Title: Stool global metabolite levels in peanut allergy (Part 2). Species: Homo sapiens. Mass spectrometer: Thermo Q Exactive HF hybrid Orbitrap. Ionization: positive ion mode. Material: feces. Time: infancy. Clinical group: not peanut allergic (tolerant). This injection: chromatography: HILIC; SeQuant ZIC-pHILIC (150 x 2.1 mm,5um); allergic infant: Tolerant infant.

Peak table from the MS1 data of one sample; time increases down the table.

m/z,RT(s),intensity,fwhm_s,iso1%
384.1498,602,2.2e5,8,-
90.0920,602,1.9e5,9,-
77.9377,602,6.7e4,13,-
274.1881,603,4.7e5,16,-
174.0766,603,3.8e5,13,-
163.1332,603,3.2e5,50,-
162.0761,603,2.6e5,8,-
123.0407,603,2.0e5,6,-
349.1088,603,1.8e5,22,-
220.1174,603,1.7e5,21,-
128.0710,603,1.5e5,10,-
347.2277,603,7.2e4,15,-
307.0999,605,1.4e5,20,-
274.1859,606,5.0e5,15,-
172.0673,606,3.1e5,9,-
89.0352,606,3.1e5,9,-
275.1248,606,2.6e5,11,-
349.1123,606,1.6e5,25,-
74.0972,606,1.4e5,9,-
606.1911,607,3.0e5,18,-
203.0526,607,2.0e5,11,-
247.1106,607,2.0e5,16,-
146.0549,607,1.7e5,8,-
214.0818,607,1.3e5,20,-
338.3406,607,1.2e5,25,-
344.1542,607,9.5e4,12,-
327.0073,607,9.4e4,6,-
176.1051,607,8.7e4,9,-
161.0383,608,2.0e5,10,-
275.1223,608,2.0e5,16,-
224.1129,608,8.3e4,12,-
282.1195,610,1.6e5,14,-
216.0862,610,1.6e5,25,-
160.0975,610,1.5e5,12,-
163.1164,610,1.4e5,8,-
123.0408,610,1.3e5,8,-
219.0974,610,6.9e4,5,-
217.1070,610,6.4e4,4,-
216.0876,611,1.7e5,17,-
221.1123,611,1.6e5,16,-
